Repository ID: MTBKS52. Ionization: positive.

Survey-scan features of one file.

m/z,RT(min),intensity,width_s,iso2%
422.320,16.29,1.7e1,4,-
486.486,16.29,1.6e1,5,-
532.472,16.30,4.8e1,18,-
575.508,16.30,3.9e1,3,-
495.453,16.30,2.5e1,5,-
551.522,16.31,5.9e1,22,-
591.550,16.31,5.9e1,13,-
584.573,16.31,3.8e1,5,-
612.610,16.31,3.8e1,6,-
478.420,16.31,2.2e1,4,-
144.978,16.32,7.8e1,7,-
684.637,16.32,4.1e1,4,-
482.449,16.32,3.6e1,3,-
714.666,16.32,3.5e1,6,-
601.528,16.32,2.8e1,4,-
480.430,16.32,2.7e1,5,-
319.292,16.32,2.4e1,2,-
290.200,16.32,2.4e1,4,-
717.676,16.32,2.2e1,3,-
399.283,16.32,2.0e1,5,-
666.657,16.33,5.8e1,7,-
512.503,16.33,5.0e1,12,-
586.520,16.33,4.7e1,5,-
542.550,16.33,3.6e1,11,-
636.619,16.34,8.4e1,10,-
676.656,16.34,6.8e1,26,-
607.590,16.34,6.0e1,4,-
672.615,16.34,5.3e1,5,-
694.695,16.34,4.7e1,5,-
740.678,16.34,3.0e1,6,-
710.661,16.34,2.7e1,4,-
634.864,16.34,2.5e1,4,-
521.479,16.34,2.5e1,5,-
610.602,16.35,8.3e1,6,-
642.581,16.35,6.1e1,17,-
665.656,16.35,3.2e1,4,-
103.954,16.35,2.9e1,27,-
383.286,16.35,2.4e1,8,-
504.432,16.35,1.8e1,9,-
508.477,16.35,4.8e1,12,-
651.652,16.35,4.6e1,5,-
629.554,16.35,3.6e1,4,-
547.477,16.35,2.9e1,4,-
102.089,16.35,1.7e1,5,-
579.549,16.36,7.3e1,9,-
692.692,16.36,4.4e1,3,-
663.640,16.36,4.1e1,9,-
549.500,16.36,4.1e1,5,-
537.516,16.36,3.2e1,3,-
515.361,16.36,1.8e1,5,-
157.080,16.37,8.0e1,74,-
621.583,16.37,6.1e1,3,-
690.670,16.37,4.9e1,13,-
559.474,16.37,2.6e1,6,-
474.304,16.37,2.5e1,4,-
695.644,16.37,2.2e1,6,-
637.625,16.38,5.4e1,5,-
597.587,16.38,5.3e1,3,-
631.577,16.38,5.2e1,18,-
525.503,16.38,4.2e1,4,-
730.676,16.38,2.7e1,4,-
838.815,16.38,2.0e1,7,-
519.460,16.39,2.9e1,6,-
143.062,16.39,2.3e1,5,-
729.672,16.39,2.1e1,7,-
452.296,16.39,2.0e1,3,-
766.704,16.39,1.4e1,5,-
595.585,16.40,6.6e1,8,-
607.582,16.40,5.6e1,6,-
647.621,16.40,4.2e1,4,-
496.475,16.40,4.2e1,5,-
585.511,16.40,2.6e1,7,-
721.709,16.40,1.9e1,3,-
313.229,16.40,1.7e1,4,-
406.319,16.40,6.7e1,6,-
619.573,16.40,5.7e1,4,-
565.539,16.40,5.3e1,5,-
686.639,16.40,5.2e1,10,-
553.534,16.40,4.7e1,7,-
523.493,16.40,3.0e1,11,-
143.956,16.40,2.1e1,8,-
644.595,16.41,7.5e1,25,-
605.566,16.41,5.7e1,10,-
649.617,16.41,5.1e1,6,-
498.490,16.41,5.0e1,8,-
514.525,16.41,2.7e1,5,-
115.084,16.41,2.2e1,5,-
485.342,16.41,2.0e1,7,-
470.453,16.41,1.8e1,5,-
548.506,16.42,7.7e1,7,-
581.567,16.42,6.6e1,3,-
690.661,16.42,6.2e1,3,-
633.598,16.42,5.8e1,16,-
666.666,16.42,4.6e1,3,-
112.013,16.42,4.5e1,8,-
570.572,16.42,4.4e1,4,-
413.260,16.42,4.3e1,15,-
734.746,16.42,3.2e1,4,-
541.535,16.42,2.4e1,8,-
243.937,16.42,1.6e1,6,-
688.651,16.43,5.4e1,10,-
651.619,16.43,4.7e1,9,-
906.758,16.43,4.2e1,7,-
685.607,16.43,2.8e1,4,-
712.670,16.43,2.4e1,2,-
511.490,16.43,2.1e1,6,-
450.391,16.43,1.6e1,9,-
534.487,16.44,5.6e1,10,-
520.475,16.44,4.7e1,7,-
704.696,16.44,4.5e1,9,-
732.706,16.44,3.6e1,4,-
644.284,16.44,3.6e1,3,-
547.480,16.44,3.5e1,7,-
673.632,16.44,2.8e1,5,-
407.321,16.44,2.4e1,4,-
421.325,16.44,2.1e1,5,-
575.397,16.44,1.5e1,7,-
582.569,16.45,8.3e1,3,-
522.488,16.45,7.0e1,21,-
603.545,16.45,5.6e1,9,-
678.671,16.45,5.2e1,4,-
563.511,16.45,4.3e1,5,-
677.649,16.45,3.8e1,5,-
698.619,16.45,3.3e1,4,-
498.889,16.45,3.0e1,4,-
184.979,16.45,2.5e1,7,-
593.563,16.46,7.0e1,12,-
522.485,16.46,5.8e1,6,-
647.603,16.46,5.8e1,15,-
793.551,16.46,4.8e1,5,-
597.598,16.46,3.5e1,5,-
788.588,16.46,2.3e1,3,-
341.257,16.46,1.7e1,3,-
652.638,16.46,7.0e1,4,-
678.660,16.46,5.4e1,4,-
603.550,16.47,5.6e1,6,-
565.525,16.47,5.0e1,3,-
617.562,16.47,4.0e1,10,-
469.911,16.47,2.6e1,14,-
468.444,16.47,2.2e1,7,-
709.617,16.47,1.8e1,4,-
905.740,16.48,5.7e1,7,-
525.505,16.48,3.8e1,5,-
561.490,16.48,3.7e1,3,-
555.565,16.48,3.0e1,5,-
646.607,16.49,8.0e1,14,-
630.579,16.49,7.1e1,26,-
607.574,16.49,6.6e1,7,-
595.583,16.49,6.0e1,6,-
602.554,16.49,5.9e1,3,-
605.556,16.49,5.4e1,5,-
635.602,16.49,5.4e1,3,-
749.524,16.49,4.5e1,5,-
584.581,16.49,4.0e1,3,-
599.515,16.49,4.0e1,5,-
586.520,16.50,4.4e1,8,-
514.515,16.50,3.2e1,8,-
627.530,16.50,3.1e1,4,-
521.471,16.50,3.1e1,8,-
921.700,16.50,1.4e1,4,-
624.619,16.51,7.5e1,5,-
540.527,16.51,6.3e1,4,-
565.536,16.51,5.2e1,4,-
656.589,16.51,4.5e1,4,-
659.611,16.51,4.5e1,5,-
520.475,16.51,4.0e1,8,-
583.592,16.51,3.0e1,5,-
143.068,16.51,2.2e1,4,-
507.453,16.51,2.1e1,10,-
711.614,16.51,2.0e1,3,-
184.984,16.51,1.6e1,6,-
538.512,16.51,7.1e1,6,-
688.660,16.51,5.7e1,8,-
593.556,16.51,5.4e1,7,-
506.454,16.51,2.5e1,2,-
667.542,16.51,1.8e1,5,-
457.324,16.51,1.7e1,6,-
588.531,16.52,6.5e1,4,-
732.732,16.52,3.1e1,4,-
507.444,16.52,2.5e1,4,-
712.665,16.52,2.4e1,3,-
838.815,16.52,2.0e1,4,-
326.867,16.52,1.6e1,10,-
526.519,16.53,6.9e1,7,-
621.590,16.53,6.1e1,10,-
635.608,16.53,5.8e1,5,-
692.686,16.53,5.2e1,6,-
575.507,16.53,4.0e1,9,-
655.558,16.53,3.2e1,3,-
570.584,16.53,3.1e1,6,-
170.094,16.53,1.4e1,9,-
646.599,16.54,7.7e1,5,-
406.324,16.54,7.3e1,7,-
265.959,16.54,6.1e1,22,-
413.266,16.54,4.8e1,8,-
542.542,16.54,3.9e1,5,-
494.462,16.54,3.0e1,3,-
714.674,16.54,2.8e1,7,-
653.533,16.54,2.0e1,4,-
250.171,16.54,1.9e1,6,-
